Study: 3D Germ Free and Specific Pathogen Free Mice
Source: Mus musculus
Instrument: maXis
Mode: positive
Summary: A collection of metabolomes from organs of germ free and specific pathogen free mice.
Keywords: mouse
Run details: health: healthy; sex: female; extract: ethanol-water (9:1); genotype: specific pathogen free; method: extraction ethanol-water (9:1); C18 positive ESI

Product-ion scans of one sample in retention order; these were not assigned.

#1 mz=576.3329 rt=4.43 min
85.0321 | 163 / 87.0994 | 148 / 108.0115 | 216 / 119.0531 | 146 / 126.0227 | 1000 / 157.1040 | 148 / 159.1150 | 318 / 161.1320 | 184 / 162.1365 | 150 / 171.1143 | 270 / 171.1481 | 134 / 213.1637 | 153 / 247.1220 | 132 / 288.1311 | 274 / 313.2653 | 132 / 319.2418 | 414 / 335.2839 | 159 / 337.2552 | 771 / 355.2610 | 379 / 356.2583 | 182 / 462.2691 | 416 / 463.2744 | 214 / 465.0595 | 155 / 478.2594 | 204 / 480.2749 | 386 / 481.2778 | 274 / 484.2483 | 177 / 536.2648 | 138

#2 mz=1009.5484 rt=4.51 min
126.0224 | 53 / 204.0956 | 36 / 229.1528 | 42 / 335.2375 | 49 / 353.2430 | 68 / 460.2508 | 41 / 461.2559 | 39 / 462.2672 | 82 / 463.2744 | 51 / 478.2648 | 93 / 479.2639 | 85 / 480.2744 | 87 / 481.2750 | 56 / 482.2925 | 38 / 496.2739 | 1000 / 497.2747 | 278 / 498.2756 | 51 / 498.3271 | 60 / 499.2950 | 34 / 514.2834 | 165 / 514.3503 | 37 / 515.2807 | 64 / 516.2760 | 53 / 518.2664 | 38 / 631.0394 | 43 / 884.5386 | 83 / 885.5294 | 86 / 886.5456 | 45

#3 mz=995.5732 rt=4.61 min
162.0590 | 71 / 227.1746 | 125 / 227.1985 | 74 / 288.1259 | 70 / 325.1244 | 73 / 342.0050 | 87 / 404.1987 | 67 / 463.2682 | 93 / 464.2870 | 458 / 465.2882 | 77 / 465.3915 | 69 / 477.7370 | 75 / 478.2641 | 340 / 479.2587 | 151 / 480.2733 | 68 / 482.2951 | 122 / 492.3105 | 72 / 496.2733 | 1000 / 497.2787 | 451 / 498.2773 | 200 / 499.2877 | 92 / 500.3108 | 112 / 501.2780 | 94 / 566.2644 | 93 / 771.3228 | 70 / 782.3816 | 70 / 810.3705 | 71 / 871.5811 | 92

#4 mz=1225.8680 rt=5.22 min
353.2475 | 47 / 354.2539 | 25 / 355.2616 | 197 / 356.2659 | 60 / 371.2589 | 30 / 372.2595 | 16 / 373.2735 | 1000 / 374.2766 | 313 / 375.2829 | 29 / 389.2683 | 133 / 390.2735 | 49 / 391.2835 | 265 / 392.2866 | 75 / 407.2777 | 86 / 408.2831 | 32 / 412.3036 | 20 / 779.5505 | 15 / 795.5373 | 28 / 799.5698 | 33 / 801.5581 | 18 / 813.5506 | 82 / 814.5552 | 83 / 815.5652 | 72 / 816.5663 | 62 / 817.5789 | 213 / 818.5828 | 139 / 819.5925 | 46 / 820.5735 | 15

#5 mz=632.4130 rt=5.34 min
185.1656 | 123 / 209.1531 | 121 / 223.1387 | 163 / 229.1558 | 125 / 250.1346 | 123 / 271.1670 | 125 / 301.2175 | 125 / 355.2633 | 294 / 356.2607 | 157 / 373.2699 | 302 / 383.1392 | 123 / 390.3752 | 137 / 411.2591 | 125 / 418.1936 | 147 / 431.2752 | 489 / 432.2745 | 235 / 432.3274 | 169 / 444.2878 | 121 / 448.2983 | 117 / 464.2742 | 127 / 479.2708 | 119 / 596.8988 | 129 / 597.4138 | 119 / 605.8782 | 119 / 614.4017 | 223 / 629.8564 | 129 / 630.2805 | 139 / 632.4132 | 1000

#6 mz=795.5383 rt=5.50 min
73.9821 | 83 / 148.1126 | 58 / 161.1362 | 68 / 165.1223 | 59 / 195.1397 | 68 / 247.1084 | 63 / 249.2393 | 62 / 263.1002 | 59 / 313.2692 | 71 / 332.1251 | 62 / 352.7742 | 64 / 353.2480 | 232 / 355.2579 | 126 / 356.0937 | 76 / 356.2610 | 73 / 371.2572 | 196 / 372.2873 | 67 / 373.2723 | 1000 / 374.2776 | 210 / 375.2789 | 59 / 389.1468 | 70 / 389.2661 | 218 / 390.2691 | 62 / 391.2783 | 137 / 392.2887 | 75 / 407.2773 | 127 / 421.2315 | 63 / 713.3531 | 73

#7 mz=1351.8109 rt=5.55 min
95.0886 | 145 / 160.0804 | 138 / 313.2158 | 138 / 315.3302 | 167 / 357.1478 | 134 / 373.2730 | 141 / 423.3591 | 315 / 424.3652 | 138 / 441.3687 | 812 / 441.4109 | 208 / 442.3746 | 391 / 459.3747 | 210 / 599.3899 | 234 / 601.4128 | 141 / 605.4410 | 225 / 606.4565 | 196 / 607.4435 | 143 / 617.4089 | 299 / 635.4146 | 402 / 635.4698 | 141 / 636.4185 | 165 / 797.4649 | 357 / 798.4692 | 355 / 817.5724 | 154 / 943.5209 | 1000 / 944.5375 | 897 / 945.2208 | 132 / 945.5254 | 384

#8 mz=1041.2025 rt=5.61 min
277.1674 | 111 / 373.2772 | 452 / 374.2840 | 200 / 432.7779 | 112 / 441.3011 | 101 / 525.2745 | 102 / 552.8112 | 152 / 623.9037 | 252 / 630.8594 | 107 / 631.3473 | 223 / 631.4032 | 114 / 632.3567 | 183 / 632.4146 | 1000 / 632.9124 | 407 / 633.4117 | 380 / 633.9131 | 111 / 634.4180 | 102 / 799.5681 | 102 / 817.5776 | 526 / 818.5884 | 158 / 836.5561 | 304 / 837.0513 | 393 / 837.5733 | 155 / 838.0723 | 112 / 853.8086 | 111 / 855.5224 | 449 / 856.5236 | 548 / 857.5401 | 200

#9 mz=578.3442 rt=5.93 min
82.0291 | 154 / 127.0947 | 107 / 167.0947 | 110 / 184.0741 | 135 / 243.0020 | 101 / 245.1821 | 105 / 251.1601 | 137 / 258.1099 | 107 / 302.0663 | 107 / 323.0511 | 103 / 325.0944 | 125 / 331.2666 | 107 / 337.2500 | 129 / 338.2423 | 101 / 353.2555 | 114 / 365.3199 | 107 / 373.1963 | 105 / 388.2174 | 122 / 413.2703 | 176 / 414.2671 | 129 / 419.2097 | 103 / 430.2007 | 107 / 462.0208 | 103 / 515.0143 | 110 / 540.3148 | 101 / 563.3528 | 109 / 576.3642 | 129 / 578.3440 | 1000

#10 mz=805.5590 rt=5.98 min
110.0700 | 57 / 132.1027 | 60 / 150.0665 | 61 / 185.1927 | 59 / 200.1870 | 54 / 260.1038 | 55 / 267.1527 | 59 / 270.3103 | 53 / 279.1169 | 59 / 293.1135 | 56 / 331.1064 | 52 / 337.2602 | 56 / 355.2636 | 108 / 356.2637 | 73 / 373.2777 | 52 / 374.2846 | 121 / 413.2664 | 892 / 414.2686 | 309 / 415.2806 | 1000 / 416.2854 | 369 / 431.2778 | 83 / 433.2993 | 79 / 458.0012 | 56 / 620.6708 | 75 / 629.2231 | 53 / 689.0148 | 56 / 726.0401 | 52 / 769.4781 | 54

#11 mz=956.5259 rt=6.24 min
146.9861 | 51 / 177.0469 | 52 / 183.2203 | 55 / 184.0743 | 732 / 185.0789 | 92 / 284.1639 | 57 / 318.2992 | 112 / 359.2632 | 62 / 381.2562 | 58 / 438.2056 | 54 / 453.6802 | 57 / 468.0740 | 50 / 480.0976 | 54 / 481.2568 | 77 / 505.2355 | 208 / 518.3313 | 58 / 524.3126 | 100 / 540.3059 | 102 / 542.3242 | 1000 / 543.0812 | 62 / 543.3277 | 311 / 543.4152 | 50 / 544.3277 | 142 / 545.3488 | 54 / 546.2498 | 79 / 564.3052 | 898 / 564.3941 | 102 / 565.3085 | 288

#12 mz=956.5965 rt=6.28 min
146.9803 | 24 / 166.0939 | 25 / 184.0737 | 47 / 335.2620 | 22 / 357.2419 | 24 / 357.2761 | 58 / 366.7004 | 22 / 415.2881 | 26 / 433.5096 | 23 / 500.2484 | 23 / 505.2303 | 162 / 506.2390 | 53 / 507.2278 | 25 / 518.3143 | 36 / 540.2950 | 25 / 540.3372 | 25 / 542.3261 | 29 / 542.4555 | 30 / 563.8813 | 28 / 564.0655 | 23 / 564.1857 | 44 / 564.2247 | 26 / 564.3051 | 1000 / 564.4129 | 43 / 565.3091 | 299 / 566.3079 | 92 / 566.4155 | 31 / 567.3118 | 27

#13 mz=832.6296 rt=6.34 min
136.0802 | 131 / 155.1099 | 123 / 156.0869 | 125 / 217.1629 | 136 / 218.1689 | 135 / 227.1770 | 127 / 300.2523 | 291 / 323.2375 | 119 / 337.2580 | 127 / 354.2432 | 138 / 357.2795 | 214 / 369.2771 | 831 / 370.2837 | 382 / 387.2871 | 1000 / 387.3397 | 191 / 388.2921 | 185 / 405.2986 | 277 / 421.2561 | 121 / 423.3152 | 222 / 433.7918 | 156 / 438.1937 | 273 / 440.3398 | 538 / 441.3387 | 316 / 441.7733 | 164 / 443.2777 | 298 / 445.2929 | 216 / 559.3600 | 140 / 630.3305 | 119

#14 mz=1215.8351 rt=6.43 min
337.3113 | 123 / 359.7606 | 117 / 391.3185 | 87 / 399.3378 | 106 / 415.2760 | 88 / 426.3182 | 100 / 431.0141 | 113 / 431.0554 | 92 / 431.2590 | 544 / 432.2539 | 244 / 433.2583 | 142 / 434.2474 | 121 / 536.2888 | 148 / 566.3255 | 98 / 571.5886 | 100 / 616.4142 | 88 / 688.3054 | 98 / 799.2280 | 94 / 801.6744 | 106 / 807.6177 | 115 / 822.5114 | 98 / 823.5392 | 1000 / 824.5478 | 510 / 824.6478 | 177 / 824.7111 | 92 / 825.5496 | 150 / 944.0867 | 94 / 1138.5654 | 98

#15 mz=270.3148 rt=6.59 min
103.9506 | 86 / 112.1482 | 139 / 118.9222 | 287 / 123.0817 | 103 / 123.8503 | 98 / 136.9314 | 337 / 138.9610 | 144 / 145.0604 | 103 / 154.9442 | 127 / 156.1758 | 220 / 158.1885 | 321 / 165.9786 | 132 / 172.9836 | 136 / 174.9815 | 93 / 177.9602 | 151 / 183.0558 | 100 / 184.0765 | 120 / 189.0041 | 136 / 190.0275 | 100 / 194.9781 | 81 / 207.0820 | 84 / 223.0782 | 122 / 224.0085 | 187 / 228.1180 | 115 / 239.0176 | 108 / 270.3159 | 1000

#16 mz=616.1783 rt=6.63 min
81.0364 | 53 / 104.1021 | 52 / 104.1331 | 58 / 127.0363 | 50 / 143.0873 | 48 / 147.0208 | 59 / 153.0344 | 55 / 178.0902 | 53 / 188.0903 | 51 / 199.1472 | 51 / 205.1700 | 64 / 206.1015 | 51 / 207.0134 | 56 / 287.8748 | 49 / 313.2762 | 63 / 484.2171 | 60 / 490.0259 | 49 / 498.1533 | 52 / 513.8597 | 57 / 531.8909 | 58 / 532.6476 | 56 / 557.1627 | 210 / 558.1661 | 160 / 572.9042 | 63 / 591.3107 | 53 / 596.1932 | 51 / 614.1779 | 138 / 616.1756 | 1000

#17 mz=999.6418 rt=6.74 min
73.0191 | 78 / 104.1083 | 128 / 184.0737 | 676 / 185.0761 | 91 / 185.0950 | 68 / 187.0637 | 78 / 211.0459 | 85 / 213.1534 | 69 / 229.0502 | 72 / 263.2419 | 72 / 337.2747 | 66 / 338.2663 | 66 / 417.2586 | 61 / 492.0661 | 60 / 493.2692 | 65 / 493.7343 | 70 / 496.3393 | 1000 / 497.3434 | 164 / 498.2168 | 60 / 508.3372 | 68 / 509.3462 | 72 / 518.3214 | 85 / 520.3336 | 65 / 546.3547 | 273 / 547.3585 | 213 / 568.3403 | 132 / 688.4086 | 64 / 769.4274 | 65

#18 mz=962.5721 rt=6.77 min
111.0816 | 18 / 124.0144 | 20 / 151.1397 | 17 / 173.0284 | 17 / 184.0706 | 17 / 216.0631 | 53 / 248.9913 | 18 / 282.2784 | 45 / 283.2838 | 24 / 313.2739 | 472 / 314.2091 | 18 / 314.2763 | 111 / 315.2929 | 23 / 329.8718 | 18 / 393.2373 | 41 / 394.2414 | 18 / 427.4883 | 20 / 436.0016 | 18 / 436.2840 | 342 / 437.2859 | 46 / 438.2924 | 22 / 454.2939 | 1000 / 455.2967 | 430 / 456.2985 | 105 / 457.3091 | 23 / 491.2993 | 19 / 518.3207 | 25 / 568.3354 | 20

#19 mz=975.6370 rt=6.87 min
104.1071 | 148 / 146.9770 | 33 / 184.0711 | 136 / 186.0827 | 45 / 227.1369 | 33 / 259.1895 | 34 / 261.2000 | 43 / 325.2617 | 41 / 325.6777 | 35 / 369.7889 | 33 / 410.3947 | 39 / 485.2577 | 42 / 496.2487 | 53 / 496.3382 | 1000 / 496.4280 | 36 / 497.3440 | 177 / 498.3492 | 43 / 505.3547 | 35 / 518.3196 | 93 / 522.3514 | 292 / 522.9055 | 33 / 528.8177 | 44 / 544.3313 | 123 / 545.3414 | 96 / 546.3422 | 78 / 560.3169 | 35 / 592.3392 | 41 / 622.3623 | 36

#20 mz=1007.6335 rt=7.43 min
133.1104 | 37 / 142.0321 | 41 / 198.0532 | 41 / 311.3059 | 41 / 341.3070 | 205 / 342.3188 | 109 / 421.2711 | 85 / 464.3145 | 128 / 465.3247 | 52 / 480.3179 | 38 / 481.4208 | 42 / 482.3263 | 1000 / 482.4213 | 41 / 483.3255 | 284 / 483.4379 | 50 / 484.3332 | 61 / 484.3781 | 41 / 504.3073 | 97 / 506.3030 | 41 / 524.3700 | 526 / 524.4558 | 63 / 525.3735 | 126 / 526.2936 | 357 / 526.3892 | 66 / 527.2922 | 51 / 530.3187 | 66 / 533.2663 | 42 / 547.3663 | 57

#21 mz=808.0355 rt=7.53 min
104.1059 | 209 / 105.1089 | 165 / 109.0982 | 118 / 134.8817 | 140 / 184.0724 | 105 / 290.1738 | 214 / 351.2454 | 131 / 378.2795 | 107 / 403.2682 | 107 / 411.3238 | 138 / 423.2374 | 105 / 454.0323 | 122 / 481.2574 | 120 / 488.3435 | 118 / 503.2729 | 105 / 504.3080 | 105 / 538.3901 | 185 / 542.3271 | 129 / 544.3473 | 131 / 546.3553 | 1000 / 546.9987 | 122 / 547.3650 | 434 / 548.3715 | 183 / 610.3441 | 118 / 671.2133 | 122 / 772.1938 | 107 / 805.4366 | 118 / 806.5216 | 107

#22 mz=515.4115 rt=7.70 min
95.0847 | 577 / 99.0801 | 431 / 104.1078 | 602 / 115.0180 | 1000 / 131.0807 | 471 / 143.0183 | 471 / 159.0909 | 463 / 160.0325 | 488 / 161.1333 | 537 / 184.0889 | 480 / 197.1129 | 471 / 215.1865 | 537 / 221.0255 | 504 / 231.9621 | 447 / 239.1959 | 463 / 246.0635 | 463 / 279.1791 | 521 / 283.2492 | 447 / 293.1816 | 488 / 305.9095 | 610 / 314.2683 | 488 / 315.1888 | 431 / 337.2518 | 463 / 371.9949 | 447 / 372.1866 | 455 / 383.1381 | 488 / 410.1903 | 463 / 419.8362 | 496

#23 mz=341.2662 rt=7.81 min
85.0304 | 107 / 89.0058 | 109 / 96.0819 | 83 / 100.9890 | 82 / 121.0615 | 71 / 126.0371 | 95 / 128.0603 | 78 / 129.0689 | 83 / 134.1047 | 90 / 135.1149 | 66 / 150.8882 | 53 / 154.1187 | 82 / 156.0893 | 105 / 156.1365 | 107 / 173.0573 | 104 / 192.0916 | 80 / 193.0930 | 83 / 216.1329 | 63 / 251.2424 | 73 / 255.1265 | 100 / 270.2285 | 58 / 283.2667 | 65 / 295.1828 | 78 / 297.3007 | 83 / 298.2921 | 65 / 302.2948 | 92 / 311.1968 | 88 / 341.2670 | 1000

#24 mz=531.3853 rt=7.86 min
143.0175 | 175 / 144.0187 | 97 / 147.0836 | 107 / 157.0991 | 118 / 171.1274 | 131 / 175.0765 | 113 / 176.9899 | 97 / 177.1658 | 100 / 187.1153 | 131 / 233.1873 | 97 / 241.2081 | 98 / 242.2837 | 111 / 244.1748 | 129 / 244.9022 | 100 / 295.1757 | 113 / 299.8387 | 106 / 300.0728 | 102 / 312.7906 | 97 / 321.2530 | 98 / 329.2162 | 102 / 347.2253 | 142 / 365.2006 | 104 / 370.1880 | 115 / 431.2405 | 120 / 489.2832 | 118 / 520.4105 | 98 / 529.3685 | 97 / 531.3870 | 1000

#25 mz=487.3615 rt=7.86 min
108.0954 | 83 / 132.0979 | 93 / 133.1074 | 115 / 149.0574 | 85 / 152.9068 | 83 / 164.9255 | 80 / 166.0557 | 78 / 169.0224 | 80 / 175.0844 | 92 / 177.1235 | 87 / 179.1771 | 92 / 185.1086 | 92 / 190.1129 | 122 / 216.9342 | 82 / 237.1562 | 95 / 242.1754 | 92 / 242.9959 | 77 / 279.2393 | 82 / 287.1472 | 78 / 341.2726 | 92 / 355.2198 | 132 / 365.2061 | 87 / 370.9993 | 87 / 376.2479 | 108 / 377.3592 | 103 / 407.1088 | 108 / 481.9271 | 80 / 487.3604 | 1000

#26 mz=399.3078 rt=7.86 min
81.0723 | 97 / 83.0585 | 117 / 86.0968 | 119 / 95.0887 | 123 / 104.9951 | 145 / 117.0661 | 113 / 131.0877 | 123 / 134.0701 | 119 / 135.1240 | 137 / 139.0315 | 145 / 143.0090 | 101 / 151.0419 | 109 / 157.0493 | 103 / 164.9331 | 119 / 179.1718 | 131 / 209.0810 | 111 / 235.2011 | 129 / 241.1587 | 147 / 244.1158 | 115 / 257.0221 | 125 / 262.9839 | 125 / 285.0995 | 127 / 289.2597 | 105 / 296.2954 | 215 / 316.2171 | 99 / 357.1482 | 119 / 397.2346 | 103 / 399.3078 | 1000

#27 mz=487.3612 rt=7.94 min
82.9427 | 116 / 95.0830 | 124 / 98.9814 | 108 / 123.0379 | 124 / 123.0842 | 100 / 131.0856 | 100 / 155.0072 | 120 / 175.0662 | 102 / 179.1400 | 163 / 183.0348 | 126 / 185.1060 | 102 / 194.1164 | 118 / 231.9628 | 118 / 255.2345 | 108 / 261.2109 | 120 / 291.2073 | 112 / 313.2816 | 136 / 363.1504 | 120 / 367.1867 | 114 / 368.1946 | 110 / 371.1644 | 100 / 377.1588 | 112 / 394.0836 | 118 / 425.2623 | 159 / 439.5281 | 112 / 444.3589 | 108 / 479.2184 | 136 / 487.3569 | 1000

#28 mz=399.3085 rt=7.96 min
95.0849 | 70 / 97.1056 | 99 / 105.0676 | 90 / 114.0554 | 90 / 121.0897 | 82 / 135.1172 | 92 / 143.0163 | 123 / 145.1016 | 97 / 147.0452 | 80 / 147.1127 | 70 / 151.1105 | 85 / 155.0109 | 79 / 158.0950 | 92 / 159.0788 | 83 / 168.1476 | 106 / 177.1263 | 100 / 201.1683 | 75 / 203.0915 | 72 / 205.1704 | 85 / 217.1658 | 85 / 231.2095 | 80 / 264.2461 | 82 / 285.1212 | 90 / 296.2974 | 87 / 336.6725 | 99 / 353.1776 | 72 / 369.7067 | 72 / 399.3077 | 1000

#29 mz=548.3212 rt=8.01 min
133.0755 | 159 / 163.1233 | 157 / 184.0706 | 249 / 208.1435 | 181 / 217.1513 | 157 / 232.1416 | 209 / 234.1483 | 494 / 252.1610 | 249 / 291.2414 | 152 / 294.1701 | 190 / 316.1543 | 207 / 335.2300 | 152 / 366.2370 | 152 / 428.2754 | 226 / 429.2748 | 171 / 436.1933 | 299 / 460.4038 | 157 / 465.4034 | 161 / 487.3126 | 178 / 487.3521 | 154 / 488.2963 | 466 / 489.2996 | 333 / 505.3324 | 195 / 536.2429 | 221 / 545.3591 | 176 / 546.2997 | 209 / 546.3868 | 202 / 548.3223 | 1000

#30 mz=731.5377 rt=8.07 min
104.1088 | 52 / 109.0626 | 49 / 110.0551 | 46 / 155.0798 | 40 / 184.0723 | 320 / 185.0735 | 44 / 186.0739 | 51 / 206.1087 | 47 / 207.1021 | 47 / 243.1350 | 46 / 261.0497 | 46 / 282.2799 | 39 / 323.1651 | 41 / 335.1961 | 77 / 343.2187 | 89 / 362.2675 | 41 / 371.2477 | 47 / 375.2560 | 46 / 376.2475 | 103 / 377.2659 | 1000 / 377.3488 | 98 / 378.2678 | 303 / 380.7218 | 47 / 391.2898 | 41 / 555.2616 | 40 / 607.3110 | 50 / 615.4553 | 47 / 690.2917 | 53

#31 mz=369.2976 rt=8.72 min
67.9466 | 101 / 85.0670 | 110 / 95.0868 | 84 / 101.0748 | 77 / 106.0919 | 119 / 107.0831 | 70 / 123.0864 | 124 / 151.1471 | 80 / 153.0913 | 89 / 167.7894 | 105 / 181.1062 | 73 / 199.0381 | 117 / 199.0746 | 91 / 207.0853 | 87 / 213.1216 | 72 / 259.3187 | 89 / 320.0820 | 77 / 324.1062 | 66 / 324.3259 | 1000 / 325.3299 | 150 / 326.3719 | 108 / 327.2271 | 68 / 335.2987 | 89 / 363.1389 | 86 / 365.4267 | 119 / 367.2498 | 73 / 367.3444 | 91 / 369.2969 | 657

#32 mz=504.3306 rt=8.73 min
117.0726 | 119 / 121.0395 | 119 / 128.0693 | 125 / 135.0813 | 159 / 154.0989 | 131 / 161.1336 | 137 / 162.1321 | 147 / 162.1927 | 153 / 169.0897 | 119 / 177.0919 | 129 / 179.0768 | 129 / 181.1198 | 317 / 182.1322 | 125 / 197.0821 | 218 / 208.1332 | 125 / 223.1500 | 212 / 236.1288 | 222 / 237.1322 | 171 / 275.1654 | 127 / 335.2679 | 119 / 362.2919 | 139 / 363.2487 | 125 / 392.2048 | 181 / 393.2166 | 127 / 444.3079 | 282 / 445.3006 | 121 / 447.2791 | 121 / 504.3315 | 1000

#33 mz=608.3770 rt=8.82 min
91.0540 | 174 / 109.0731 | 135 / 154.0815 | 147 / 162.0761 | 137 / 164.9637 | 198 / 193.1359 | 132 / 198.9987 | 174 / 200.0939 | 137 / 232.1169 | 149 / 242.1003 | 267 / 242.2806 | 139 / 255.2247 | 181 / 284.1202 | 218 / 285.8282 | 169 / 295.1825 | 156 / 304.1567 | 169 / 308.0798 | 139 / 327.2197 | 137 / 354.2342 | 137 / 367.2885 | 152 / 392.2443 | 149 / 418.3231 | 139 / 436.2203 | 482 / 518.2858 | 139 / 545.4089 | 159 / 548.3522 | 1000 / 604.8551 | 186 / 608.3719 | 440

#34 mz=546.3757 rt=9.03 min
95.0887 | 66 / 123.9346 | 54 / 133.0661 | 54 / 161.0554 | 57 / 169.1232 | 56 / 175.1055 | 52 / 179.0638 | 77 / 217.0601 | 63 / 225.0729 | 266 / 234.1475 | 71 / 255.1199 | 57 / 265.0613 | 59 / 276.1596 | 127 / 297.1736 | 55 / 304.1191 | 57 / 314.1244 | 60 / 322.1295 | 197 / 322.1641 | 54 / 325.1089 | 70 / 336.1969 | 61 / 434.2523 | 415 / 435.2553 | 78 / 436.2530 | 52 / 437.2085 | 58 / 489.3268 | 98 / 536.4998 | 53 / 543.2940 | 59 / 546.3752 | 1000

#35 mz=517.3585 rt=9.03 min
89.0044 | 264 / 93.0704 | 138 / 104.1130 | 175 / 143.0161 | 556 / 149.0593 | 269 / 151.0444 | 136 / 164.1187 | 175 / 184.0750 | 160 / 195.7926 | 136 / 202.1255 | 202 / 205.0916 | 146 / 223.0995 | 176 / 237.1061 | 164 / 247.1044 | 187 / 248.1249 | 200 / 248.1513 | 149 / 293.2050 | 138 / 303.1698 | 280 / 317.1665 | 140 / 331.1618 | 184 / 343.1775 | 185 / 404.2011 | 282 / 405.2317 | 311 / 405.3420 | 136 / 406.2346 | 158 / 456.3058 | 287 / 515.3885 | 446 / 517.3572 | 1000

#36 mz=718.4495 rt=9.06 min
131.0468 | 54 / 170.1070 | 58 / 184.0739 | 168 / 239.2363 | 54 / 242.1507 | 54 / 247.1690 | 59 / 288.1598 | 163 / 306.2787 | 55 / 365.3061 | 117 / 377.2411 | 143 / 377.3051 | 98 / 378.3072 | 85 / 390.6851 | 54 / 434.1722 | 59 / 445.2925 | 59 / 546.3017 | 174 / 546.7700 | 55 / 547.3053 | 84 / 579.5364 | 66 / 605.3224 | 60 / 606.3218 | 114 / 658.4233 | 332 / 659.4296 | 79 / 661.3758 | 72 / 715.4521 | 124 / 715.5797 | 68 / 716.4346 | 123 / 718.4512 | 1000

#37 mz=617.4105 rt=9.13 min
154.0570 | 130 / 194.1302 | 113 / 199.1280 | 113 / 206.1225 | 135 / 237.1167 | 126 / 251.0880 | 128 / 251.1422 | 120 / 264.1815 | 122 / 269.1533 | 141 / 273.1382 | 113 / 275.0237 | 118 / 279.1566 | 141 / 301.1465 | 137 / 321.2105 | 120 / 333.1428 | 180 / 357.2484 | 148 / 391.3183 | 120 / 398.1230 | 122 / 412.7397 | 124 / 417.2688 | 261 / 445.2760 | 124 / 446.2507 | 195 / 446.2560 | 199 / 504.1916 | 139 / 505.2946 | 280 / 557.4008 | 131 / 559.4086 | 122 / 617.4120 | 1000

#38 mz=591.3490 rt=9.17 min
135.0823 | 114 / 165.1245 | 123 / 172.1142 | 111 / 173.1249 | 116 / 189.1300 | 222 / 217.1253 | 165 / 235.1310 | 376 / 241.0998 | 128 / 263.1281 | 255 / 279.2789 | 109 / 281.1378 | 306 / 281.9729 | 116 / 283.1223 | 109 / 286.1434 | 160 / 288.2022 | 109 / 299.1469 | 185 / 304.1506 | 168 / 322.1714 | 175 / 329.1713 | 195 / 337.1969 | 145 / 350.1634 | 177 / 381.2224 | 119 / 383.2044 | 148 / 479.2183 | 267 / 516.5082 | 111 / 531.3229 | 254 / 588.3141 | 118 / 591.3481 | 1000

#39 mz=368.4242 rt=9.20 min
95.0887 | 59 / 97.1095 | 138 / 99.0466 | 88 / 105.0664 | 62 / 109.1046 | 127 / 124.0940 | 118 / 127.0791 | 83 / 135.0824 | 120 / 150.1320 | 55 / 184.0767 | 123 / 211.0199 | 110 / 223.0935 | 107 / 233.2510 | 86 / 238.1798 | 116 / 253.0919 | 99 / 258.1419 | 64 / 264.2603 | 125 / 268.2581 | 83 / 277.1307 | 103 / 281.9698 | 88 / 320.1921 | 86 / 322.3013 | 62 / 324.3249 | 357 / 325.3253 | 162 / 335.2985 | 88 / 365.9549 | 59 / 366.9214 | 81 / 368.4261 | 1000

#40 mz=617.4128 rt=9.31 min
113.0553 | 182 / 125.1080 | 179 / 163.1127 | 182 / 210.9908 | 179 / 217.0804 | 188 / 219.2090 | 182 / 223.1462 | 395 / 227.1286 | 228 / 239.0578 | 191 / 240.0916 | 185 / 263.1255 | 185 / 269.1494 | 185 / 305.9828 | 179 / 311.1542 | 389 / 312.1508 | 222 / 329.8967 | 225 / 357.2381 | 185 / 365.2021 | 194 / 404.2818 | 235 / 404.3178 | 185 / 447.2878 | 191 / 498.3604 | 185 / 518.0773 | 191 / 532.6938 | 194 / 557.3943 | 395 / 557.4845 | 194 / 558.3901 | 312 / 617.4097 | 1000

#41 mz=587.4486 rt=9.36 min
97.1038 | 129 / 103.0369 | 109 / 137.0583 | 102 / 189.0485 | 135 / 192.9054 | 111 / 207.1343 | 129 / 208.1454 | 144 / 209.1877 | 120 / 211.0993 | 102 / 282.2876 | 117 / 309.8450 | 102 / 311.2567 | 146 / 317.1764 | 115 / 332.1290 | 151 / 332.1761 | 133 / 343.0272 | 115 / 361.0023 | 131 / 363.3174 | 111 / 380.1996 | 106 / 383.6960 | 120 / 396.2376 | 126 / 465.2277 | 117 / 478.2462 | 173 / 513.4108 | 135 / 552.6107 | 109 / 573.3915 | 126 / 584.4830 | 102 / 587.4485 | 1000

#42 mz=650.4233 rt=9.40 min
87.0420 | 113 / 123.1217 | 110 / 133.0892 | 119 / 181.1062 | 129 / 182.0840 | 167 / 190.0815 | 97 / 277.1310 | 104 / 284.1482 | 137 / 344.1698 | 121 / 345.1772 | 105 / 396.2770 | 158 / 443.1863 | 116 / 456.2979 | 164 / 471.3484 | 107 / 476.0600 | 111 / 478.2686 | 213 / 479.2749 | 132 / 538.2995 | 137 / 568.4218 | 580 / 569.4222 | 237 / 569.4896 | 127 / 570.4382 | 116 / 590.3993 | 1000 / 591.3997 | 290 / 610.2650 | 102 / 647.4268 | 150 / 647.5747 | 123 / 650.4235 | 896

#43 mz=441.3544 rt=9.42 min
93.0720 | 75 / 95.0869 | 95 / 99.0328 | 97 / 113.0027 | 87 / 123.0886 | 80 / 125.0215 | 65 / 144.9771 | 64 / 149.0575 | 69 / 162.9835 | 62 / 190.0692 | 64 / 201.1640 | 111 / 240.2738 | 79 / 273.2234 | 62 / 293.6888 | 68 / 307.1911 | 71 / 311.1021 | 80 / 314.2656 | 71 / 317.3283 | 61 / 328.1920 | 120 / 329.1863 | 65 / 330.8402 | 73 / 340.3078 | 64 / 376.9658 | 94 / 393.1805 | 71 / 408.4579 | 68 / 439.1781 | 91 / 439.4655 | 69 / 441.3546 | 1000

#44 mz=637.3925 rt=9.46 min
159.0333 | 179 / 161.0930 | 188 / 166.8917 | 185 / 205.0857 | 188 / 207.0736 | 207 / 209.0800 | 699 / 211.0949 | 799 / 211.1381 | 225 / 212.1004 | 195 / 251.0916 | 796 / 261.1751 | 237 / 271.1141 | 216 / 283.0789 | 192 / 305.9827 | 185 / 335.1632 | 201 / 337.1790 | 228 / 338.1251 | 213 / 349.2578 | 182 / 353.2404 | 182 / 409.2892 | 243 / 465.2365 | 407 / 521.2991 | 201 / 522.3089 | 228 / 523.2722 | 322 / 526.2682 | 182 / 575.3441 | 298 / 635.3748 | 353 / 637.3918 | 1000

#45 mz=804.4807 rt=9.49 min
115.0764 | 168 / 141.1016 | 121 / 184.0733 | 325 / 185.0786 | 150 / 227.2363 | 137 / 321.2062 | 132 / 322.2224 | 114 / 371.1597 | 164 / 378.1888 | 137 / 389.2517 | 130 / 409.3535 | 130 / 415.3153 | 148 / 417.3352 | 117 / 422.3042 | 117 / 464.2149 | 121 / 468.3141 | 128 / 501.2265 | 121 / 527.2751 | 121 / 576.5737 | 137 / 622.4777 | 126 / 623.4924 | 132 / 642.5891 | 146 / 658.4795 | 119 / 662.5205 | 148 / 745.4738 | 119 / 746.4832 | 202 / 802.4792 | 222 / 804.4825 | 1000

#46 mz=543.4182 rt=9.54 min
128.0751 | 121 / 139.0755 | 384 / 156.0654 | 344 / 166.1238 | 114 / 167.0697 | 308 / 174.0817 | 144 / 183.0659 | 578 / 184.0809 | 125 / 185.0805 | 669 / 186.0897 | 157 / 225.0789 | 116 / 240.1225 | 155 / 258.1331 | 507 / 264.1206 | 247 / 284.3039 | 114 / 324.2459 | 114 / 339.2892 | 157 / 370.2575 | 345 / 371.2672 | 157 / 372.2720 | 192 / 386.7428 | 123 / 432.2305 | 173 / 434.2541 | 295 / 482.3818 | 176 / 483.3841 | 237 / 487.0438 | 121 / 504.8792 | 119 / 543.4226 | 1000

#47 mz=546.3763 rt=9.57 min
137.0602 | 46 / 167.0663 | 80 / 181.9764 | 67 / 183.0645 | 159 / 184.0736 | 66 / 185.0795 | 117 / 186.0850 | 59 / 195.1033 | 48 / 207.0681 | 46 / 227.0897 | 56 / 255.0899 | 74 / 256.0858 | 50 / 347.2139 | 46 / 377.1885 | 75 / 432.2336 | 72 / 433.2311 | 90 / 434.2480 | 280 / 434.3003 | 57 / 435.2502 | 106 / 437.2130 | 56 / 483.3779 | 48 / 489.3183 | 124 / 490.3120 | 58 / 501.4093 | 57 / 543.4155 | 120 / 544.3589 | 205 / 544.4297 | 85 / 546.3750 | 1000

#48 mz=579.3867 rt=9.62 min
104.1069 | 117 / 173.0074 | 90 / 241.1958 | 99 / 269.0108 | 96 / 282.0700 | 101 / 282.8752 | 106 / 307.1455 | 90 / 336.9495 | 96 / 353.1187 | 106 / 355.1281 | 112 / 363.2865 | 119 / 365.1226 | 110 / 365.2252 | 96 / 371.1640 | 103 / 374.2302 | 113 / 420.1670 | 104 / 435.2291 | 110 / 435.2789 | 94 / 450.2441 | 101 / 451.2825 | 115 / 465.2444 | 313 / 466.2527 | 138 / 467.2723 | 113 / 469.3004 | 117 / 532.7172 | 129 / 539.3075 | 108 / 577.3696 | 361 / 579.3859 | 1000

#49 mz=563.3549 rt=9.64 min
109.0628 | 135 / 149.0987 | 177 / 153.0937 | 268 / 162.0635 | 133 / 169.0906 | 259 / 174.0863 | 147 / 177.0855 | 228 / 177.1209 | 158 / 179.1266 | 145 / 197.0797 | 723 / 197.1161 | 140 / 207.0967 | 133 / 227.1738 | 200 / 231.1579 | 145 / 242.2806 | 177 / 279.0800 | 191 / 282.2778 | 156 / 309.2193 | 140 / 311.3193 | 245 / 349.1913 | 235 / 372.7244 | 145 / 391.2196 | 145 / 393.0580 | 147 / 451.2274 | 200 / 503.3292 | 333 / 505.3490 | 189 / 515.3260 | 298 / 563.3511 | 1000

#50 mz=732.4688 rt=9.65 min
146.9921 | 57 / 158.9633 | 57 / 184.0727 | 1000 / 185.0790 | 61 / 239.1902 | 65 / 260.1692 | 54 / 306.1688 | 98 / 306.2231 | 50 / 307.1831 | 65 / 332.1864 | 52 / 346.1594 | 54 / 357.1483 | 51 / 363.2448 | 75 / 560.3220 | 53 / 588.5645 | 57 / 589.5342 | 58 / 654.4467 | 65 / 670.4371 | 55 / 671.4131 | 70 / 671.4604 | 71 / 672.4420 | 101 / 672.4545 | 81 / 673.4418 | 97 / 728.4780 | 72 / 728.9807 | 74 / 729.5679 | 55 / 730.5400 | 52 / 732.4648 | 705

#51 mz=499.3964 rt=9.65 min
104.1049 | 94 / 124.0874 | 133 / 131.0900 | 113 / 150.0736 | 102 / 167.1063 | 111 / 179.0673 | 98 / 184.0723 | 213 / 203.1253 | 115 / 216.1795 | 96 / 218.1011 | 137 / 223.0965 | 100 / 237.2206 | 107 / 238.1062 | 111 / 243.2873 | 104 / 301.0413 | 98 / 357.1445 | 146 / 379.1570 | 100 / 388.3117 | 130 / 402.2623 | 102 / 416.3618 | 93 / 420.0081 | 128 / 450.3414 | 113 / 451.2530 | 98 / 457.2708 | 106 / 479.3877 | 93 / 480.3152 | 104 / 497.3900 | 96 / 499.3973 | 1000
